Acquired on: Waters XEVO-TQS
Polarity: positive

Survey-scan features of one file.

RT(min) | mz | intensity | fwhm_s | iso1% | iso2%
9.06 | 348.840 | 3.9e7 | 68 | - | -
9.06 | 489.459 | 2.5e7 | 17 | - | -
9.06 | 489.523 | 2.1e7 | 16 | - | -
9.06 | 831.951 | 2.0e7 | 6 | - | -
9.06 | 832.015 | 1.7e7 | 5 | - | -
9.06 | 331.431 | 1.6e7 | 28 | - | -
9.06 | 832.079 | 1.6e7 | 6 | - | -
9.06 | 832.143 | 1.5e7 | 6 | - | -
9.06 | 173.274 | 1.4e7 | 9 | - | -
9.06 | 832.207 | 1.3e7 | 6 | - | -
9.06 | 400.236 | 1.3e7 | 19 | - | -
9.06 | 832.335 | 1.3e7 | 4 | - | -
9.07 | 405.548 | 1.3e8 | 89 | - | -
9.07 | 488.051 | 1.3e8 | 18 | - | -
9.07 | 488.179 | 1.3e8 | 18 | - | -
9.07 | 488.243 | 1.3e8 | 18 | - | -
9.07 | 487.923 | 1.3e8 | 18 | - | -
9.07 | 406.060 | 1.3e8 | 70 | - | -
9.07 | 487.795 | 1.2e8 | 18 | - | -
9.07 | 488.307 | 1.2e8 | 18 | - | -
9.07 | 488.435 | 9.1e7 | 17 | - | -
9.07 | 488.627 | 5.4e7 | 19 | - | -
9.07 | 488.755 | 4.8e7 | 17 | - | -
9.07 | 407.149 | 4.4e7 | 66 | - | -
9.07 | 488.947 | 4.2e7 | 18 | - | -
9.07 | 488.819 | 4.2e7 | 17 | - | -
9.07 | 489.139 | 4.1e7 | 17 | - | -
9.07 | 488.883 | 4.0e7 | 18 | - | -
9.07 | 360.681 | 4.0e7 | 86 | - | -
9.07 | 407.213 | 3.8e7 | 66 | - | -
9.07 | 407.277 | 3.7e7 | 72 | - | -
9.07 | 489.331 | 3.7e7 | 19 | - | -
9.07 | 348.712 | 3.3e7 | 69 | - | -
9.07 | 489.395 | 3.1e7 | 17 | - | -
9.07 | 359.209 | 2.9e7 | 79 | - | -
9.07 | 348.584 | 2.7e7 | 65 | - | -
9.07 | 242.655 | 2.6e7 | 71 | - | -
9.07 | 227.870 | 2.2e7 | 62 | - | -
9.07 | 489.651 | 1.4e7 | 11 | - | -
9.07 | 164.697 | 1.3e7 | 15 | - | -
9.07 | 471.090 | 1.3e7 | 6 | - | -
9.09 | 387.307 | 1.3e8 | 85 | - | -
9.09 | 487.987 | 1.3e8 | 18 | - | -
9.09 | 488.115 | 1.3e8 | 18 | - | -
9.09 | 487.859 | 1.2e8 | 18 | - | -
9.09 | 487.731 | 1.1e8 | 18 | - | -
9.09 | 488.371 | 1.1e8 | 17 | - | -
9.09 | 488.499 | 7.2e7 | 18 | - | -
9.09 | 488.563 | 6.2e7 | 18 | - | -
9.09 | 488.691 | 5.0e7 | 17 | - | -
9.09 | 342.631 | 4.6e7 | 58 | - | -
9.09 | 406.701 | 4.4e7 | 71 | - | -
9.09 | 489.075 | 4.2e7 | 18 | - | -
9.09 | 489.011 | 4.2e7 | 17 | - | -
9.09 | 489.267 | 3.8e7 | 17 | - | -
9.09 | 228.190 | 2.5e7 | 60 | - | -
9.09 | 228.126 | 2.4e7 | 58 | - | -
9.09 | 344.424 | 2.1e7 | 45 | - | -
9.09 | 331.302 | 2.0e7 | 74 | - | -
9.09 | 227.678 | 1.9e7 | 64 | - | -
9.09 | 362.345 | 1.7e7 | 82 | - | -
9.11 | 487.539 | 4.9e7 | 18 | - | -
9.11 | 388.459 | 4.1e7 | 63 | - | -
9.11 | 343.528 | 4.0e7 | 44 | - | -
9.11 | 228.062 | 2.6e7 | 60 | - | -
9.11 | 344.168 | 2.4e7 | 43 | - | -
9.11 | 349.416 | 2.2e7 | 70 | - | -
9.11 | 344.232 | 2.0e7 | 65 | - | -
9.11 | 343.911 | 2.0e7 | 55 | - | -
9.11 | 243.039 | 1.9e7 | 78 | - | -
9.11 | 242.847 | 1.8e7 | 77 | - | -
9.11 | 489.587 | 1.7e7 | 13 | - | -
9.11 | 391.851 | 1.4e7 | 37 | - | -
9.11 | 240.031 | 1.3e7 | 4 | - | -
9.12 | 386.667 | 1.3e8 | 77 | - | -
9.12 | 386.731 | 1.3e8 | 79 | - | -
9.12 | 242.015 | 8.5e7 | 82 | - | -
9.12 | 343.015 | 8.2e7 | 52 | - | -
9.12 | 241.823 | 8.2e7 | 81 | - | -
9.12 | 342.951 | 7.6e7 | 57 | - | -
9.12 | 343.207 | 7.4e7 | 59 | - | -
9.12 | 343.079 | 7.3e7 | 64 | - | -
9.12 | 343.271 | 7.1e7 | 54 | - | -
9.12 | 342.887 | 6.7e7 | 53 | - | -
9.12 | 388.075 | 6.2e7 | 71 | - | -
9.12 | 359.081 | 4.6e7 | 80 | - | -
9.12 | 360.297 | 4.5e7 | 80 | - | -
9.12 | 359.913 | 3.5e7 | 76 | - | -
9.12 | 342.567 | 3.4e7 | 28 | - | -
9.12 | 360.169 | 3.1e7 | 75 | - | -
9.12 | 359.721 | 3.0e7 | 80 | - | -
9.12 | 360.105 | 2.9e7 | 78 | - | -
9.12 | 359.593 | 2.7e7 | 73 | - | -
9.12 | 359.273 | 2.7e7 | 81 | - | -
9.12 | 359.657 | 2.6e7 | 88 | - | -
9.12 | 227.934 | 2.4e7 | 59 | - | -
9.12 | 344.104 | 2.3e7 | 57 | - | -
9.12 | 344.040 | 2.3e7 | 58 | - | -
9.12 | 343.976 | 2.2e7 | 61 | - | -
9.12 | 343.784 | 2.1e7 | 64 | - | -
9.12 | 227.806 | 2.1e7 | 59 | - | -
9.12 | 359.529 | 2.1e7 | 84 | - | -
9.12 | 389.227 | 1.9e7 | 61 | - | -
9.12 | 362.217 | 1.9e7 | 74 | - | -
9.12 | 359.401 | 1.7e7 | 73 | - | -
9.12 | 228.958 | 1.6e7 | 59 | - | -
9.12 | 361.577 | 1.5e7 | 44 | - | -
9.12 | 228.766 | 1.4e7 | 49 | - | -
9.12 | 362.473 | 1.4e7 | 76 | - | -
9.14 | 405.740 | 1.3e8 | 70 | - | -
9.14 | 406.253 | 1.2e8 | 70 | - | -
9.14 | 387.499 | 1.1e8 | 67 | - | -
9.14 | 406.381 | 1.1e8 | 65 | - | -
9.14 | 406.509 | 7.4e7 | 69 | - | -
9.14 | 242.399 | 7.2e7 | 73 | - | -
9.14 | 387.947 | 6.7e7 | 61 | - | -
9.14 | 387.883 | 6.2e7 | 61 | - | -
9.14 | 406.637 | 5.5e7 | 66 | - | -
9.14 | 406.893 | 4.4e7 | 61 | - | -
9.14 | 407.085 | 4.1e7 | 67 | - | -
9.14 | 359.977 | 3.0e7 | 78 | - | -
9.14 | 227.998 | 2.5e7 | 61 | - | -
9.14 | 388.715 | 2.0e7 | 69 | - | -
9.14 | 229.150 | 1.6e7 | 53 | - | -
9.14 | 229.214 | 1.6e7 | 45 | - | -
9.14 | 228.702 | 1.5e7 | 40 | - | -
9.16 | 387.371 | 1.3e8 | 75 | - | -
9.16 | 386.603 | 1.3e8 | 73 | - | -
9.16 | 387.435 | 1.3e8 | 65 | - | -
9.16 | 405.868 | 1.3e8 | 70 | - | -
9.16 | 406.317 | 1.2e8 | 70 | - | -
9.16 | 242.079 | 9.0e7 | 84 | - | -
9.16 | 387.627 | 8.5e7 | 56 | - | -
9.16 | 406.445 | 8.3e7 | 70 | - | -
9.16 | 242.335 | 8.3e7 | 78 | - | -
9.16 | 388.203 | 6.8e7 | 61 | - | -
9.16 | 388.139 | 6.7e7 | 60 | - | -
9.16 | 387.819 | 6.6e7 | 60 | - | -
9.16 | 388.267 | 6.0e7 | 64 | - | -
9.16 | 388.331 | 5.6e7 | 61 | - | -
9.16 | 406.573 | 5.2e7 | 70 | - | -
9.16 | 284.835 | 4.9e7 | 66 | - | -
9.16 | 388.395 | 4.8e7 | 60 | - | -
9.16 | 406.765 | 4.2e7 | 70 | - | -
9.16 | 406.829 | 4.1e7 | 65 | - | -
9.16 | 360.745 | 3.9e7 | 91 | - | -
9.16 | 388.587 | 2.5e7 | 56 | - | -
9.16 | 361.193 | 2.4e7 | 87 | - | -
9.16 | 228.318 | 2.3e7 | 61 | - | -
9.16 | 388.651 | 2.3e7 | 56 | - | -
9.16 | 362.025 | 2.2e7 | 71 | - | -
9.16 | 392.299 | 1.5e7 | 30 | - | -
9.16 | 400.748 | 1.5e7 | 7 | - | -
9.16 | 392.235 | 1.4e7 | 52 | - | -
9.16 | 173.018 | 1.4e7 | 15 | - | -
9.17 | 404.524 | 1.3e8 | 71 | - | -
9.17 | 242.271 | 8.5e7 | 79 | - | -
9.17 | 284.963 | 5.8e7 | 64 | - | -
9.17 | 285.091 | 5.6e7 | 65 | - | -
9.17 | 285.027 | 5.6e7 | 73 | - | -
9.17 | 342.695 | 5.6e7 | 56 | - | -
9.17 | 284.899 | 5.3e7 | 67 | - | -
9.17 | 285.283 | 5.2e7 | 71 | - | -
9.17 | 284.771 | 5.0e7 | 60 | - | -
9.17 | 285.347 | 4.9e7 | 65 | - | -
9.17 | 404.460 | 4.6e7 | 55 | - | -
9.17 | 285.411 | 4.4e7 | 72 | - | -
9.17 | 242.527 | 4.1e7 | 68 | - | -
9.17 | 285.475 | 3.9e7 | 58 | - | -
9.17 | 348.776 | 3.5e7 | 77 | - | -
9.17 | 243.103 | 2.0e7 | 67 | - | -
9.17 | 227.742 | 2.0e7 | 62 | - | -
9.17 | 361.833 | 2.0e7 | 81 | - | -
9.17 | 389.163 | 2.0e7 | 61 | - | -
9.17 | 389.291 | 1.8e7 | 72 | - | -
9.17 | 330.598 | 1.7e7 | 94 | - | -
9.17 | 285.987 | 1.5e7 | 31 | - | -
9.17 | 401.260 | 1.5e7 | 5 | - | -
9.17 | 285.731 | 1.5e7 | 24 | - | -
9.17 | 401.068 | 1.4e7 | 77 | - | -
9.17 | 401.132 | 1.4e7 | 18 | - | -
9.17 | 400.940 | 1.3e7 | 16 | - | -
9.17 | 400.876 | 1.3e7 | 16 | - | -
9.17 | 286.051 | 1.3e7 | 21 | - | -
9.19 | 361.001 | 3.5e7 | 88 | - | -
9.19 | 407.405 | 3.1e7 | 66 | - | -
9.19 | 359.849 | 3.1e7 | 69 | - | -
9.19 | 360.041 | 3.0e7 | 68 | - | -
9.19 | 331.174 | 2.8e7 | 64 | - | -
9.19 | 330.982 | 2.6e7 | 71 | - | -
9.19 | 330.790 | 2.4e7 | 85 | - | -
9.19 | 330.919 | 2.3e7 | 82 | - | -
9.19 | 344.360 | 1.9e7 | 46 | - | -
9.19 | 362.281 | 1.7e7 | 82 | - | -
9.19 | 401.004 | 1.4e7 | 32 | - | -
9.19 | 401.196 | 1.4e7 | 18 | - | -
9.21 | 405.612 | 1.3e8 | 87 | - | -
9.21 | 405.548 | 1.3e8 | 89 | - | -
9.21 | 405.676 | 1.3e8 | 71 | - | -
9.21 | 406.125 | 1.3e8 | 70 | - | -
